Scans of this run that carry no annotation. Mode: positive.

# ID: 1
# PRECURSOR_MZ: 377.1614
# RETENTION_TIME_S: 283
m/z | intensidade
83.050 | 57.06
93.071 | 53.95
109.066 | 54.03
111.045 | 57.40
157.102 | 55.52
159.081 | 55.77
173.097 | 54.61
185.097 | 54.42
215.108 | 62.75
239.108 | 52.46
243.103 | 59.66
253.123 | 53.20
271.099 | 65.23
271.131 | 70.81
285.114 | 60.10
299.096 | 53.17
313.108 | 61.26
313.146 | 82.95
317.107 | 54.53
317.146 | 60.21
331.123 | 77.32
331.153 | 77.43
332.153 | 52.95
345.147 | 77.15
359.114 | 90.51
359.159 | 100.00
360.147 | 63.36
360.182 | 58.17
$$$$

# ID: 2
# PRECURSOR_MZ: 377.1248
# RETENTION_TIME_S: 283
m/z | intensidade
70.066 | 33.61
86.097 | 33.35
107.086 | 43.97
135.081 | 34.11
185.097 | 46.71
187.076 | 34.08
215.108 | 36.58
225.091 | 44.05
225.129 | 33.29
227.108 | 41.84
243.103 | 34.51
271.098 | 33.20
271.134 | 39.18
285.115 | 41.73
299.132 | 33.29
303.130 | 34.02
313.109 | 33.98
313.145 | 42.07
317.145 | 42.70
331.121 | 43.82
331.160 | 42.25
345.105 | 37.82
345.145 | 51.65
359.117 | 42.37
359.160 | 81.59
360.145 | 37.65
360.184 | 43.86
377.128 | 100.00
$$$$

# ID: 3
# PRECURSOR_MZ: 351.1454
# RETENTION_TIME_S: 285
m/z | intensidade
107.087 | 33.05
157.103 | 35.28
159.081 | 45.07
159.118 | 34.77
173.097 | 41.09
185.097 | 39.06
187.113 | 32.36
189.093 | 33.07
199.113 | 34.53
201.092 | 45.07
203.108 | 32.02
231.102 | 53.10
231.140 | 32.14
245.121 | 35.88
259.136 | 32.06
269.117 | 39.02
273.118 | 46.10
274.110 | 31.82
287.132 | 58.95
291.133 | 48.09
292.121 | 34.25
301.120 | 39.66
306.136 | 32.82
315.126 | 31.88
319.131 | 100.00
319.168 | 40.49
333.141 | 88.62
334.132 | 57.80
$$$$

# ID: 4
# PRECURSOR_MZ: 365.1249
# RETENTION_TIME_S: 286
m/z | intensidade
109.066 | 38.02
120.081 | 56.96
161.096 | 37.77
171.118 | 37.83
173.097 | 51.58
185.097 | 40.97
187.112 | 56.27
189.092 | 46.20
199.113 | 61.22
201.092 | 46.02
215.107 | 40.24
217.087 | 47.63
229.123 | 50.67
231.103 | 45.23
259.096 | 59.76
259.135 | 44.71
273.115 | 52.10
287.094 | 55.08
301.110 | 52.31
305.149 | 43.61
319.121 | 63.93
329.103 | 44.80
333.106 | 50.24
333.145 | 100.00
334.132 | 40.85
347.116 | 70.86
347.164 | 78.95
348.147 | 69.71
$$$$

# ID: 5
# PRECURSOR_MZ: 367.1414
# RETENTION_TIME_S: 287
m/z | intensidade
135.081 | 40.20
157.102 | 40.50
159.081 | 47.17
159.117 | 41.83
173.097 | 40.85
187.112 | 40.77
189.092 | 57.07
201.092 | 48.17
215.108 | 53.12
217.086 | 47.71
229.123 | 36.65
231.103 | 37.35
243.103 | 47.25
261.113 | 43.05
271.099 | 42.93
275.094 | 36.38
289.111 | 44.63
290.104 | 39.37
303.125 | 62.35
307.128 | 56.41
321.132 | 52.75
322.132 | 39.98
331.120 | 38.66
335.122 | 84.36
335.163 | 40.37
349.133 | 100.00
350.126 | 64.23
350.162 | 44.97
$$$$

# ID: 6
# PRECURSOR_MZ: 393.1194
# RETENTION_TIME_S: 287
m/z | intensidade
83.050 | 36.70
133.065 | 39.73
145.102 | 36.04
183.118 | 34.30
185.097 | 47.14
187.113 | 48.90
199.113 | 34.06
211.112 | 36.36
215.107 | 47.97
227.108 | 44.36
229.124 | 36.28
231.103 | 42.16
257.118 | 35.79
269.119 | 38.55
287.131 | 35.42
315.129 | 41.68
329.141 | 51.12
330.138 | 44.36
333.101 | 34.46
333.142 | 48.02
347.115 | 35.79
347.156 | 52.70
357.136 | 42.67
361.139 | 67.58
362.126 | 33.87
375.152 | 100.00
376.140 | 90.74
393.123 | 54.79
$$$$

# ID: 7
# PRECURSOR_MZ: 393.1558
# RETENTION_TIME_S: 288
m/z | intensidade
83.050 | 41.03
109.066 | 33.19
119.086 | 34.83
121.065 | 34.21
123.081 | 34.75
157.101 | 34.72
213.093 | 45.08
215.108 | 40.04
227.107 | 33.42
241.087 | 42.98
241.122 | 37.10
269.119 | 37.44
273.113 | 36.08
301.115 | 37.63
301.142 | 35.09
315.126 | 33.87
316.118 | 35.09
329.141 | 52.46
333.141 | 43.89
347.117 | 33.22
347.152 | 35.03
348.147 | 39.87
357.136 | 35.68
361.138 | 60.95
362.123 | 37.63
375.111 | 35.00
375.150 | 77.82
376.140 | 100.00
$$$$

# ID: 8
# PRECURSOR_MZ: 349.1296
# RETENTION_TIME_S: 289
m/z | intensidade
89.061 | 68.00
120.081 | 53.56
145.102 | 52.70
147.081 | 50.41
157.102 | 46.57
159.081 | 52.63
173.097 | 49.17
194.082 | 59.59
197.097 | 50.22
199.113 | 45.78
201.092 | 49.40
211.112 | 47.46
215.108 | 70.60
229.086 | 71.11
229.122 | 68.13
243.102 | 88.44
257.119 | 48.03
285.115 | 53.49
285.150 | 48.22
289.114 | 49.49
303.127 | 87.68
317.113 | 100.00
317.150 | 65.84
318.098 | 49.43
331.123 | 99.49
331.162 | 51.87
332.115 | 47.68
332.151 | 70.54
$$$$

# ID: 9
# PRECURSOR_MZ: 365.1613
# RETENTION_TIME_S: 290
m/z | intensidade
157.102 | 56.74
159.118 | 55.16
173.098 | 53.39
185.097 | 57.03
187.113 | 51.13
199.113 | 52.82
201.093 | 47.18
203.108 | 49.47
215.108 | 51.27
227.109 | 53.43
241.124 | 46.96
245.119 | 50.39
259.100 | 45.59
273.116 | 61.58
287.097 | 56.74
288.125 | 52.33
301.111 | 50.35
301.146 | 49.86
302.142 | 51.31
305.150 | 49.82
319.122 | 84.75
319.161 | 48.09
333.109 | 54.34
333.146 | 98.87
334.129 | 66.24
347.115 | 84.32
347.161 | 97.10
348.149 | 100.00
$$$$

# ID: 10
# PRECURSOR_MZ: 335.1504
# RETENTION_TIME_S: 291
m/z | intensidade
119.086 | 38.06
145.102 | 37.07
157.101 | 53.68
159.117 | 50.61
171.118 | 40.34
173.097 | 52.51
187.113 | 37.98
201.092 | 46.75
215.107 | 52.12
217.123 | 39.06
229.087 | 44.45
229.121 | 48.83
233.131 | 64.12
243.100 | 50.52
243.139 | 38.78
257.115 | 48.27
271.136 | 52.99
275.091 | 59.14
275.135 | 49.87
276.125 | 39.69
289.110 | 58.19
289.146 | 40.12
290.142 | 44.26
303.096 | 39.12
303.135 | 100.00
317.107 | 39.32
317.145 | 70.62
318.135 | 66.90
$$$$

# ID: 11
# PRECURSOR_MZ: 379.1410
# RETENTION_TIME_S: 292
m/z | intensidade
89.061 | 56.61
95.050 | 46.01
157.102 | 42.69
173.097 | 49.41
185.097 | 55.76
187.113 | 52.62
201.092 | 50.33
203.108 | 42.36
213.092 | 44.31
227.108 | 56.31
231.103 | 47.71
241.123 | 45.53
245.119 | 41.54
255.103 | 42.43
269.119 | 45.75
273.115 | 56.65
301.109 | 51.51
302.104 | 40.66
315.125 | 79.99
316.123 | 46.53
319.126 | 55.76
333.135 | 62.26
347.123 | 100.00
347.163 | 87.22
361.132 | 92.76
361.180 | 58.23
362.126 | 54.06
362.164 | 58.71
$$$$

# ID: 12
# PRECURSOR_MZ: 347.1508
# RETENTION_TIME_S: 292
m/z | intensidade
86.098 | 100.00
99.045 | 52.04
105.070 | 68.56
109.066 | 49.28
119.086 | 47.43
122.061 | 70.15
135.081 | 48.59
146.118 | 59.81
171.118 | 44.57
173.130 | 76.46
185.096 | 66.44
199.113 | 60.07
201.093 | 49.02
213.092 | 60.02
213.128 | 51.96
227.107 | 70.84
241.086 | 53.98
241.123 | 68.19
255.141 | 68.66
273.114 | 57.95
283.134 | 49.28
287.132 | 52.70
301.146 | 84.68
302.144 | 46.61
315.133 | 58.17
329.108 | 57.05
329.145 | 67.02
330.135 | 79.16
$$$$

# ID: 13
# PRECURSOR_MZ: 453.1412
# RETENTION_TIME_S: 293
m/z | intensidade
83.050 | 42.67
84.045 | 30.70
86.098 | 48.35
95.050 | 33.77
96.082 | 41.31
105.071 | 31.06
109.066 | 36.46
111.045 | 35.84
114.092 | 74.77
121.066 | 31.89
137.060 | 30.47
179.071 | 39.60
209.165 | 76.26
215.107 | 32.30
227.107 | 34.24
255.101 | 33.93
285.114 | 36.89
301.108 | 30.93
315.124 | 31.53
322.249 | 31.30
357.137 | 34.93
371.149 | 31.14
375.109 | 35.01
389.127 | 41.74
417.161 | 42.34
435.126 | 31.58
435.176 | 57.48
435.334 | 100.00
$$$$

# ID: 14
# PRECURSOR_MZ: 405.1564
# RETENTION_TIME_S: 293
m/z | intensidade
70.066 | 57.42
83.050 | 66.98
95.050 | 52.46
105.071 | 41.26
107.086 | 44.93
109.066 | 76.62
121.065 | 51.72
133.102 | 43.29
135.081 | 45.55
171.118 | 47.89
173.097 | 45.04
211.113 | 62.37
213.092 | 41.80
215.108 | 48.59
227.108 | 47.54
239.107 | 45.55
267.104 | 43.56
281.119 | 43.72
285.114 | 51.60
299.130 | 48.63
313.145 | 41.88
327.127 | 63.62
341.140 | 62.92
345.142 | 55.89
359.113 | 55.39
359.155 | 73.89
373.141 | 100.00
387.153 | 77.52
$$$$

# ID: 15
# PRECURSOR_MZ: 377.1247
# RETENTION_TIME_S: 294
m/z | intensidade
86.097 | 37.86
95.050 | 38.26
111.045 | 37.13
135.081 | 41.79
155.071 | 40.92
185.097 | 33.39
211.113 | 32.99
213.092 | 39.82
225.129 | 31.95
227.108 | 37.05
229.086 | 33.46
229.123 | 31.62
239.107 | 34.72
243.102 | 42.63
255.102 | 31.16
271.100 | 40.34
271.131 | 42.49
285.115 | 34.94
313.109 | 31.22
313.145 | 52.92
317.147 | 34.48
331.119 | 39.10
331.157 | 51.42
345.144 | 45.81
359.117 | 32.97
359.157 | 71.30
360.147 | 44.24
377.130 | 100.00
$$$$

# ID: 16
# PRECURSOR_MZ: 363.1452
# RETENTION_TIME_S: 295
m/z | intensidade
93.071 | 46.64
95.050 | 44.89
109.066 | 58.86
119.087 | 43.88
145.103 | 43.10
157.102 | 50.68
185.098 | 49.35
187.113 | 43.01
189.093 | 57.31
199.114 | 44.63
211.114 | 44.82
215.107 | 73.48
227.108 | 44.02
229.087 | 47.97
229.123 | 68.93
243.101 | 60.79
257.118 | 58.57
271.101 | 42.67
271.135 | 57.36
285.117 | 51.94
299.131 | 52.76
303.128 | 71.73
317.142 | 89.88
318.139 | 50.34
331.129 | 82.24
332.115 | 66.31
345.137 | 100.00
346.129 | 64.09
$$$$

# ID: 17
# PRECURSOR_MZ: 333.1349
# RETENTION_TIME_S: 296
m/z | intensidade
83.050 | 37.55
93.071 | 35.91
99.045 | 37.82
119.086 | 42.46
123.081 | 35.66
131.086 | 41.62
143.086 | 40.46
157.102 | 45.07
159.081 | 45.21
171.118 | 51.72
173.097 | 45.56
183.118 | 40.83
185.097 | 47.80
197.097 | 37.95
199.113 | 55.41
201.092 | 45.82
213.092 | 56.02
215.108 | 35.99
227.107 | 61.61
241.123 | 51.89
245.119 | 38.43
269.118 | 55.06
273.118 | 64.82
287.130 | 100.00
288.127 | 36.96
301.118 | 76.69
315.126 | 73.57
316.121 | 41.58
$$$$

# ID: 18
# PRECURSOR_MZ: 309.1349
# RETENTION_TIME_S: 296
m/z | intensidade
105.071 | 41.71
109.066 | 46.61
119.086 | 57.07
133.102 | 40.65
135.081 | 41.36
140.108 | 43.56
147.081 | 44.83
157.102 | 39.37
159.081 | 46.00
161.097 | 51.54
175.076 | 43.40
177.091 | 39.88
189.091 | 61.31
203.070 | 39.64
203.107 | 72.44
204.103 | 43.88
217.122 | 44.52
231.100 | 50.98
232.097 | 53.68
245.117 | 58.29
250.108 | 50.61
263.131 | 45.84
264.125 | 68.52
273.113 | 43.72
277.119 | 70.91
278.103 | 53.42
291.130 | 60.04
292.120 | 100.00
$$$$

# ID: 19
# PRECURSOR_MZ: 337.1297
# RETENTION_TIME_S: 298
m/z | intensidade
109.065 | 48.65
121.065 | 48.06
145.102 | 50.67
157.102 | 52.82
159.081 | 47.81
164.071 | 68.35
173.097 | 55.18
187.113 | 50.67
189.091 | 68.31
203.107 | 67.80
213.092 | 55.35
217.085 | 48.06
217.122 | 46.89
231.100 | 58.38
232.097 | 52.95
245.116 | 63.47
259.096 | 57.95
260.092 | 47.85
273.114 | 79.67
277.113 | 79.04
291.126 | 88.30
292.120 | 51.09
305.112 | 81.10
305.150 | 54.67
319.121 | 100.00
319.161 | 61.57
320.120 | 62.71
320.147 | 62.42
$$$$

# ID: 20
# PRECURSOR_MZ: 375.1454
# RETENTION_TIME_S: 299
m/z | intensidade
69.034 | 56.85
70.066 | 86.03
86.097 | 64.71
93.071 | 70.22
95.086 | 56.00
105.071 | 66.57
107.086 | 82.44
109.066 | 64.15
130.087 | 59.48
135.081 | 61.73
157.102 | 59.48
159.081 | 55.72
173.097 | 56.64
185.097 | 54.81
197.097 | 67.73
201.126 | 71.80
206.119 | 100.00
227.108 | 74.30
241.086 | 57.62
243.103 | 58.08
255.102 | 55.76
269.118 | 75.07
283.135 | 62.18
311.129 | 55.06
315.127 | 75.91
329.141 | 95.44
357.136 | 90.45
358.133 | 66.71
$$$$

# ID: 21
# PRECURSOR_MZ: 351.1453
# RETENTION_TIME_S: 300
m/z | intensidade
109.066 | 32.05
119.086 | 30.25
157.102 | 37.59
159.081 | 32.97
185.097 | 34.96
187.113 | 29.89
199.112 | 34.50
201.092 | 34.85
203.107 | 39.08
213.092 | 37.17
217.086 | 29.93
231.102 | 42.03
241.123 | 33.24
245.080 | 33.94
245.118 | 44.52
259.096 | 35.03
259.134 | 36.39
273.115 | 41.38
274.109 | 33.48
277.120 | 100.00
287.130 | 54.72
291.129 | 37.70
305.142 | 48.15
306.133 | 31.56
319.131 | 86.92
320.113 | 35.05
333.140 | 68.67
334.131 | 51.02
$$$$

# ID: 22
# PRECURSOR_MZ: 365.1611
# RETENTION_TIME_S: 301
m/z | intensidade
83.050 | 55.39
109.066 | 53.08
124.076 | 54.86
145.102 | 52.62
171.117 | 52.62
173.097 | 67.04
187.113 | 58.94
189.092 | 69.35
199.113 | 57.23
213.092 | 54.83
215.107 | 54.39
217.086 | 56.11
227.107 | 68.79
231.102 | 67.85
241.086 | 53.15
241.123 | 53.05
259.099 | 61.31
259.133 | 70.47
273.111 | 69.47
301.108 | 63.43
305.146 | 60.12
319.120 | 71.84
319.161 | 54.61
329.140 | 54.61
333.146 | 91.09
347.114 | 85.36
347.160 | 88.41
348.147 | 100.00
$$$$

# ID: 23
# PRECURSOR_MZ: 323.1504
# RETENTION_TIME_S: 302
m/z | intensidade
120.082 | 53.92
124.076 | 61.15
145.102 | 66.89
159.081 | 53.83
161.097 | 69.23
173.097 | 59.67
175.076 | 59.67
175.112 | 49.14
185.097 | 56.99
189.092 | 66.89
203.071 | 49.62
203.107 | 54.16
217.086 | 73.21
217.122 | 52.68
231.100 | 54.40
245.079 | 44.90
259.096 | 46.63
259.132 | 56.65
263.090 | 49.28
263.134 | 47.94
277.107 | 68.52
278.141 | 54.35
291.097 | 47.58
291.134 | 90.19
292.119 | 48.59
305.110 | 75.07
305.145 | 100.00
306.135 | 96.89
$$$$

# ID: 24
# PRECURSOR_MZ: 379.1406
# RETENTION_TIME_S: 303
m/z | intensidade
109.066 | 21.47
157.102 | 21.86
173.097 | 28.90
211.112 | 28.00
213.092 | 37.52
213.129 | 23.80
215.108 | 26.29
227.108 | 21.22
229.123 | 27.03
231.103 | 26.68
241.123 | 22.00
255.103 | 23.52
273.115 | 32.22
287.130 | 33.81
301.112 | 32.77
315.126 | 32.29
316.119 | 28.34
319.124 | 26.85
329.149 | 30.51
333.136 | 37.41
334.131 | 25.09
347.128 | 43.84
347.162 | 55.67
361.132 | 50.05
361.179 | 30.65
362.125 | 24.03
362.164 | 28.67
379.145 | 100.00
$$$$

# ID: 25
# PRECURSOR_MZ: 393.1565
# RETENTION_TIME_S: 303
m/z | intensidade
83.050 | 40.58
95.050 | 38.30
109.066 | 46.30
157.102 | 42.49
189.092 | 38.44
201.092 | 61.05
213.092 | 49.49
215.108 | 41.52
227.107 | 49.36
241.123 | 46.51
243.103 | 43.43
255.103 | 53.76
269.119 | 44.15
287.130 | 63.09
301.110 | 58.48
301.146 | 46.67
315.126 | 68.40
329.140 | 52.15
333.140 | 45.28
347.114 | 47.24
347.154 | 78.76
348.147 | 41.47
357.135 | 43.03
361.140 | 57.67
375.110 | 39.24
375.152 | 100.00
375.193 | 40.37
376.139 | 62.07
$$$$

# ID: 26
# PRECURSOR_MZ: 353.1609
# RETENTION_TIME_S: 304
m/z | intensidade
109.065 | 52.46
145.102 | 52.46
157.102 | 63.82
159.081 | 54.43
173.097 | 69.82
185.097 | 60.64
187.112 | 72.04
189.092 | 58.66
191.071 | 52.74
191.108 | 50.73
201.091 | 61.56
203.107 | 58.86
215.107 | 53.26
229.087 | 58.54
231.103 | 58.98
233.117 | 54.79
247.096 | 57.90
261.115 | 63.46
276.125 | 71.88
289.110 | 65.83
304.117 | 57.98
307.120 | 73.41
317.142 | 55.64
321.146 | 77.12
322.132 | 62.45
335.110 | 75.14
335.156 | 73.13
336.147 | 100.00
$$$$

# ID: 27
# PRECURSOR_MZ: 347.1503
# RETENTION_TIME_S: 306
m/z | intensidade
93.071 | 58.85
107.086 | 61.39
119.086 | 74.47
157.101 | 66.26
161.097 | 51.22
171.118 | 52.86
173.097 | 54.71
185.096 | 57.20
197.097 | 52.09
199.113 | 55.67
201.092 | 51.35
213.093 | 84.85
213.128 | 71.82
215.107 | 56.94
227.108 | 86.12
241.087 | 54.16
241.123 | 93.91
255.100 | 61.97
255.140 | 57.26
273.114 | 52.38
283.134 | 55.93
287.094 | 54.40
287.131 | 70.02
301.110 | 54.34
301.146 | 100.00
316.193 | 78.50
329.143 | 68.54
330.136 | 69.60
$$$$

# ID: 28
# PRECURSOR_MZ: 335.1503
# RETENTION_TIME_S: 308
m/z | intensidade
95.050 | 48.22
105.071 | 49.55
109.065 | 55.27
119.086 | 66.00
123.081 | 46.70
157.102 | 61.54
161.097 | 53.30
173.097 | 50.15
185.097 | 50.67
187.112 | 63.66
189.092 | 48.55
201.091 | 75.28
203.106 | 48.85
215.107 | 66.52
229.087 | 75.87
229.122 | 83.15
243.100 | 49.33
243.138 | 58.61
258.115 | 48.33
261.116 | 50.85
271.134 | 76.99
275.133 | 54.08
289.110 | 71.27
289.146 | 75.54
303.135 | 100.00
317.105 | 51.00
317.144 | 97.92
318.137 | 68.63
$$$$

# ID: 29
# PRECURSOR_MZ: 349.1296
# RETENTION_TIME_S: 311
m/z | intensidade
120.082 | 54.75
131.086 | 47.76
145.102 | 53.86
157.102 | 68.95
161.097 | 45.76
171.117 | 53.97
173.097 | 51.59
185.097 | 46.79
189.092 | 47.44
199.112 | 43.44
201.092 | 44.90
201.129 | 44.22
211.113 | 43.68
215.107 | 74.78
229.123 | 51.67
243.102 | 100.00
243.139 | 48.19
257.117 | 81.91
271.101 | 52.59
281.151 | 49.95
285.115 | 61.88
285.147 | 58.53
289.112 | 57.99
303.126 | 98.22
304.122 | 48.27
317.111 | 49.84
331.120 | 72.57
331.160 | 94.06
$$$$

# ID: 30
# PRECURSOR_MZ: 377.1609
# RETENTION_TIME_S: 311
m/z | intensidade
74.061 | 45.96
95.050 | 45.19
107.086 | 43.44
123.081 | 40.01
157.102 | 53.20
159.081 | 60.90
185.097 | 49.13
225.127 | 42.70
227.108 | 43.44
229.086 | 42.87
229.124 | 58.82
239.108 | 52.32
257.118 | 53.10
271.098 | 61.64
271.132 | 76.04
273.114 | 43.17
285.115 | 40.92
299.096 | 46.87
299.132 | 48.08
313.145 | 57.81
317.105 | 45.59
317.145 | 63.83
331.119 | 61.10
331.158 | 43.98
341.140 | 40.44
345.145 | 78.94
359.156 | 100.00
360.148 | 49.53
$$$$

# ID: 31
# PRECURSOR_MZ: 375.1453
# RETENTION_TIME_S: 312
m/z | intensidade
81.071 | 39.90
83.050 | 50.09
93.071 | 39.22
109.066 | 46.83
119.086 | 48.84
121.065 | 42.11
145.101 | 44.04
157.101 | 40.54
159.081 | 40.09
161.097 | 41.75
163.076 | 42.92
177.092 | 39.13
215.107 | 41.98
223.113 | 39.13
227.107 | 47.34
241.123 | 60.16
255.103 | 50.56
269.118 | 74.14
269.154 | 40.84
283.134 | 57.59
287.129 | 43.72
297.113 | 39.04
301.110 | 46.36
311.131 | 73.03
315.126 | 70.71
329.141 | 87.35
357.138 | 100.00
357.173 | 42.05
$$$$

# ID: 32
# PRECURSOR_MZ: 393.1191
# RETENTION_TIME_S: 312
m/z | intensidade
86.097 | 55.40
135.081 | 47.58
157.102 | 51.13
161.097 | 54.52
199.113 | 51.85
201.092 | 59.15
213.091 | 67.01
215.107 | 53.65
227.107 | 68.71
231.103 | 43.42
241.122 | 64.34
255.103 | 55.76
269.118 | 63.21
273.114 | 59.66
287.130 | 66.75
301.110 | 45.73
301.145 | 49.77
315.127 | 64.29
329.140 | 86.33
333.098 | 49.67
333.140 | 58.43
347.152 | 72.40
357.134 | 49.20
361.137 | 81.35
362.125 | 44.55
375.149 | 100.00
376.141 | 59.56
393.119 | 46.56
$$$$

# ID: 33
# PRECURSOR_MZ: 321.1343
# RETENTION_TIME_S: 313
m/z | intensidade
109.066 | 50.00
119.086 | 41.64
124.077 | 47.07
131.086 | 52.11
145.102 | 57.19
157.102 | 58.17
159.081 | 60.08
159.117 | 54.72
161.096 | 54.49
171.117 | 41.83
173.097 | 67.73
177.091 | 41.48
187.113 | 65.39
189.092 | 45.84
201.092 | 80.48
205.086 | 44.93
215.107 | 96.88
219.101 | 47.04
229.121 | 63.60
233.116 | 56.57
243.100 | 50.98
257.117 | 72.22
261.117 | 68.25
275.130 | 77.88
289.118 | 84.12
289.155 | 72.87
303.127 | 100.00
304.120 | 51.92
$$$$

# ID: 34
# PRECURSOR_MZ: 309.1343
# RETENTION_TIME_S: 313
m/z | intensidade
59.050 | 59.64
95.050 | 45.97
107.086 | 47.77
109.065 | 56.22
119.086 | 64.59
131.086 | 45.79
133.102 | 61.57
135.081 | 47.06
145.102 | 51.53
147.081 | 54.95
161.097 | 62.40
175.076 | 68.27
175.112 | 58.90
177.091 | 50.26
189.091 | 90.45
203.070 | 49.91
203.107 | 100.00
217.121 | 57.80
231.101 | 83.83
232.098 | 57.23
245.118 | 83.26
249.115 | 56.44
250.109 | 50.13
263.126 | 69.06
264.122 | 49.56
277.117 | 55.70
291.126 | 88.30
292.120 | 75.64
$$$$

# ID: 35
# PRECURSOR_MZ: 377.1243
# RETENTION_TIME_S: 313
m/z | intensidade
97.066 | 42.19
107.087 | 38.81
109.066 | 36.24
135.081 | 35.41
143.086 | 35.53
157.102 | 35.38
177.092 | 40.81
199.112 | 36.77
211.113 | 35.82
215.108 | 38.16
239.108 | 34.58
243.102 | 56.13
253.123 | 39.52
257.119 | 38.30
271.098 | 43.14
271.131 | 48.27
285.115 | 41.22
299.094 | 35.53
299.130 | 37.31
313.145 | 37.52
317.143 | 42.85
331.121 | 40.18
331.158 | 45.11
345.146 | 59.14
359.116 | 38.40
359.156 | 75.05
360.146 | 42.00
377.129 | 100.00
$$$$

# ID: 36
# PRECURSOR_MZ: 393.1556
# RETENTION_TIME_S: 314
m/z | intensidade
86.097 | 43.36
95.050 | 37.83
109.066 | 44.17
145.102 | 39.80
173.096 | 45.72
187.112 | 39.91
197.096 | 42.27
199.113 | 62.00
201.091 | 44.09
213.092 | 40.10
227.071 | 39.46
227.108 | 60.80
229.124 | 38.39
231.102 | 43.49
241.086 | 41.02
241.123 | 41.95
259.134 | 38.99
269.119 | 50.43
273.115 | 38.37
287.131 | 47.81
315.126 | 66.37
329.140 | 78.06
333.138 | 60.67
347.150 | 52.31
357.134 | 48.03
361.138 | 58.70
375.148 | 100.00
376.140 | 44.86
$$$$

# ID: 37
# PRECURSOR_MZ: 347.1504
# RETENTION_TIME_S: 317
m/z | intensidade
107.086 | 65.35
135.081 | 57.57
143.086 | 53.37
157.102 | 61.19
159.081 | 52.79
163.075 | 58.04
171.118 | 65.31
173.097 | 52.46
197.098 | 58.00
199.114 | 56.88
213.092 | 79.36
213.127 | 66.58
215.107 | 69.55
227.107 | 74.58
241.085 | 58.04
241.123 | 80.30
245.117 | 52.72
255.103 | 62.85
269.119 | 55.54
273.114 | 69.08
283.134 | 66.51
287.131 | 68.65
301.109 | 61.69
301.146 | 100.00
302.143 | 52.75
316.120 | 58.69
329.144 | 87.76
330.138 | 73.64
$$$$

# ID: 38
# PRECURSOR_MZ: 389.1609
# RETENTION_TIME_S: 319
m/z | intensidade
86.097 | 100.00
93.071 | 32.47
95.087 | 31.14
97.030 | 32.01
99.045 | 35.26
109.066 | 39.91
111.045 | 33.73
121.066 | 31.82
135.081 | 33.70
147.082 | 38.19
157.102 | 34.52
159.082 | 31.36
163.077 | 38.55
171.118 | 31.65
183.116 | 42.81
185.098 | 35.11
189.093 | 36.03
215.140 | 61.05
229.124 | 31.23
253.122 | 35.32
269.119 | 44.23
283.098 | 33.35
325.143 | 31.02
329.143 | 43.35
343.121 | 35.65
343.160 | 58.10
371.150 | 42.28
372.149 | 32.05
$$$$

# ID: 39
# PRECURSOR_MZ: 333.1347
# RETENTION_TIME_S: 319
m/z | intensidade
83.050 | 21.64
93.071 | 20.92
95.050 | 20.31
157.102 | 36.55
159.081 | 23.15
159.117 | 19.51
169.102 | 20.91
171.116 | 24.72
183.118 | 20.03
185.096 | 33.11
185.133 | 21.23
199.113 | 36.16
201.091 | 24.14
213.092 | 31.06
213.128 | 22.40
215.107 | 22.56
227.107 | 39.02
229.122 | 23.44
241.086 | 23.36
241.122 | 33.92
245.119 | 28.15
255.102 | 26.15
269.118 | 21.69
273.116 | 31.45
287.130 | 47.76
301.117 | 36.22
315.127 | 42.85
333.140 | 100.00
$$$$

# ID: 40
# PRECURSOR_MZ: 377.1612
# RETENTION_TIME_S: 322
m/z | intensidade
97.066 | 18.71
99.045 | 21.37
109.066 | 27.93
123.081 | 18.67
135.081 | 20.22
157.102 | 19.52
159.081 | 18.98
171.118 | 19.38
173.097 | 21.97
183.118 | 18.93
215.107 | 23.34
225.092 | 18.50
225.129 | 18.72
227.108 | 26.43
239.107 | 19.18
241.123 | 19.98
243.103 | 21.60
257.117 | 28.59
271.099 | 22.35
271.132 | 30.08
299.131 | 21.36
313.147 | 24.09
317.145 | 22.06
331.156 | 34.71
345.144 | 31.08
359.155 | 37.78
360.147 | 29.58
377.166 | 100.00
$$$$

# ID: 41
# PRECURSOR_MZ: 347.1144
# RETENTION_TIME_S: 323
m/z | intensidade
83.050 | 42.05
93.071 | 37.92
99.045 | 55.28
107.086 | 42.81
109.065 | 40.12
143.086 | 39.34
145.102 | 40.87
157.101 | 50.85
169.102 | 36.98
173.096 | 38.23
195.118 | 39.27
197.096 | 37.48
199.113 | 55.33
201.092 | 41.32
213.092 | 49.67
227.109 | 60.75
241.086 | 42.05
241.124 | 60.33
255.103 | 41.04
255.139 | 38.30
269.119 | 61.79
273.114 | 42.05
283.134 | 48.63
287.132 | 62.36
301.109 | 45.64
301.145 | 100.00
329.142 | 90.75
347.116 | 75.00
$$$$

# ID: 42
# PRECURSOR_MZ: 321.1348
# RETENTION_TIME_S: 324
m/z | intensidade
105.071 | 48.47
119.086 | 53.92
121.066 | 50.12
131.086 | 51.17
145.102 | 57.10
147.080 | 48.11
157.102 | 53.54
159.081 | 75.37
161.097 | 49.64
171.117 | 56.50
173.097 | 78.67
182.028 | 56.44
185.096 | 49.46
187.076 | 52.76
187.112 | 71.84
197.097 | 49.70
201.091 | 74.78
215.107 | 100.00
219.100 | 48.59
229.086 | 53.42
229.122 | 73.22
233.116 | 65.07
243.102 | 63.15
257.118 | 58.90
261.117 | 72.32
275.130 | 93.29
289.117 | 64.53
303.128 | 82.74
$$$$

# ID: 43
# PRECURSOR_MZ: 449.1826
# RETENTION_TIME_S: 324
m/z | intensidade
69.035 | 28.37
83.050 | 31.74
86.097 | 24.35
95.050 | 23.82
97.066 | 24.10
109.066 | 30.00
111.045 | 26.49
121.066 | 26.83
123.045 | 23.97
123.081 | 27.37
135.081 | 23.10
147.081 | 22.42
163.076 | 24.49
181.087 | 22.22
265.124 | 22.24
269.119 | 24.91
297.114 | 25.02
311.128 | 22.49
343.119 | 24.28
357.137 | 22.20
371.116 | 22.60
385.173 | 30.42
403.141 | 23.34
413.161 | 28.05
417.172 | 32.15
431.180 | 40.82
432.175 | 22.64
449.188 | 100.00
$$$$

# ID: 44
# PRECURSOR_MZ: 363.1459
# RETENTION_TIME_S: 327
m/z | intensidade
81.071 | 20.55
107.086 | 24.11
109.066 | 26.33
120.081 | 32.98
133.102 | 22.69
157.102 | 24.46
187.112 | 27.52
197.097 | 26.46
213.092 | 21.74
215.107 | 32.73
229.086 | 22.25
229.122 | 25.05
239.108 | 29.62
243.101 | 27.82
243.138 | 22.92
257.119 | 36.42
271.135 | 30.01
285.114 | 23.56
299.129 | 34.14
303.127 | 30.49
317.141 | 50.95
327.125 | 21.38
331.127 | 27.00
345.136 | 50.05
345.179 | 24.09
346.129 | 25.09
346.169 | 20.97
363.150 | 100.00
$$$$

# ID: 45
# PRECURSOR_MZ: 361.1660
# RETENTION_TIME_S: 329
m/z | intensidade
83.050 | 60.14
107.087 | 60.05
109.066 | 59.14
119.086 | 53.05
135.081 | 50.96
163.076 | 49.61
171.117 | 58.22
173.097 | 54.18
199.112 | 73.63
213.093 | 58.75
227.108 | 75.54
241.087 | 51.48
241.123 | 100.00
255.101 | 62.05
255.139 | 76.72
269.118 | 54.53
269.154 | 49.09
273.114 | 52.44
283.134 | 50.78
287.130 | 55.31
297.150 | 69.76
301.110 | 80.42
301.147 | 64.40
315.124 | 73.89
315.158 | 86.29
329.109 | 50.04
343.118 | 79.90
343.160 | 92.25
$$$$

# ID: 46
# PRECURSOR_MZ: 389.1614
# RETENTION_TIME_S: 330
m/z | intensidade
70.066 | 19.32
83.050 | 23.58
86.098 | 34.84
95.086 | 19.03
97.066 | 22.81
105.071 | 23.18
109.066 | 26.54
119.086 | 21.89
121.065 | 19.97
135.081 | 18.93
169.102 | 18.88
195.118 | 19.36
201.092 | 20.76
211.113 | 19.18
227.107 | 27.86
237.129 | 20.43
239.108 | 22.38
241.124 | 23.95
255.103 | 24.00
255.139 | 26.44
265.123 | 19.89
283.135 | 30.98
311.129 | 19.47
329.144 | 22.41
343.157 | 31.54
357.141 | 21.35
371.154 | 27.22
389.167 | 100.00
$$$$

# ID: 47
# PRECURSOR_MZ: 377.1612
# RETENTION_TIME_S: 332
m/z | intensidade
81.071 | 22.12
83.050 | 19.58
109.066 | 31.74
143.086 | 19.18
171.118 | 20.10
197.098 | 19.31
199.112 | 18.64
201.092 | 22.96
211.112 | 26.71
213.091 | 18.43
225.129 | 18.25
229.124 | 21.63
243.103 | 21.02
243.140 | 22.31
253.124 | 24.22
257.117 | 26.27
267.139 | 19.46
271.134 | 30.83
285.149 | 22.72
299.129 | 27.69
313.145 | 32.69
317.142 | 22.49
331.120 | 18.20
331.157 | 31.27
345.141 | 23.75
359.155 | 40.77
360.147 | 28.17
377.167 | 100.00
$$$$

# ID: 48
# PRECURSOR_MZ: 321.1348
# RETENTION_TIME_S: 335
m/z | intensidade
69.035 | 46.43
107.086 | 47.28
145.102 | 54.39
157.102 | 59.87
159.081 | 52.81
161.097 | 47.50
164.071 | 49.00
171.118 | 52.05
173.097 | 76.60
185.097 | 45.11
187.076 | 53.57
187.112 | 72.45
189.091 | 57.48
201.092 | 73.40
215.108 | 100.00
219.102 | 44.54
229.086 | 55.24
229.122 | 67.02
233.117 | 60.15
243.101 | 70.88
247.095 | 46.38
257.119 | 68.35
261.115 | 83.27
275.130 | 82.03
276.126 | 48.71
289.117 | 61.87
303.126 | 82.27
303.162 | 63.68
$$$$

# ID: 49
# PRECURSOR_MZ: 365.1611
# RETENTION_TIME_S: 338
m/z | intensidade
109.065 | 29.84
145.102 | 25.92
171.117 | 28.08
173.097 | 37.02
187.112 | 26.74
189.091 | 29.41
199.113 | 28.45
203.107 | 30.09
213.093 | 27.98
213.128 | 27.84
215.107 | 34.13
217.085 | 27.56
227.108 | 28.38
231.102 | 30.06
245.119 | 25.95
259.096 | 33.46
259.133 | 36.88
273.115 | 30.74
287.131 | 37.64
288.125 | 29.50
301.146 | 41.23
319.157 | 38.18
320.153 | 26.46
329.140 | 40.38
334.132 | 33.00
347.153 | 40.95
348.146 | 34.33
365.167 | 100.00
$$$$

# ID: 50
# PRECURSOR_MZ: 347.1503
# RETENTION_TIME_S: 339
m/z | intensidade
83.050 | 24.21
107.087 | 21.70
109.066 | 25.48
119.087 | 23.32
143.086 | 20.93
157.102 | 26.13
171.117 | 27.31
173.097 | 20.94
185.097 | 24.49
199.112 | 26.97
213.092 | 27.36
213.129 | 30.53
215.107 | 23.38
227.108 | 35.97
231.101 | 21.00
241.087 | 24.86
241.123 | 36.57
255.138 | 30.97
259.132 | 25.43
269.119 | 24.48
283.134 | 28.20
287.130 | 39.71
301.109 | 28.15
301.145 | 58.39
315.133 | 24.63
329.141 | 40.03
330.136 | 23.05
347.155 | 100.00
$$$$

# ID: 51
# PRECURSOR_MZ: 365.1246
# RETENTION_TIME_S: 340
m/z | intensidade
109.066 | 54.25
123.081 | 57.42
133.102 | 55.01
157.102 | 72.12
161.097 | 54.55
173.097 | 53.33
185.097 | 60.25
189.092 | 62.92
199.113 | 62.00
213.091 | 58.77
217.087 | 57.42
227.107 | 66.05
231.102 | 63.38
241.087 | 54.52
241.123 | 63.12
259.097 | 56.99
259.133 | 71.19
273.114 | 59.85
287.094 | 52.27
287.130 | 63.38
301.145 | 100.00
319.157 | 71.72
329.139 | 54.78
333.143 | 72.51
347.114 | 63.15
347.152 | 91.63
347.229 | 61.17
348.147 | 65.85
$$$$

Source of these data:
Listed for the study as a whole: Synechococcus, environmental samples
Mass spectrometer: Q Exactive
Method: Pos mode, MS2
Study: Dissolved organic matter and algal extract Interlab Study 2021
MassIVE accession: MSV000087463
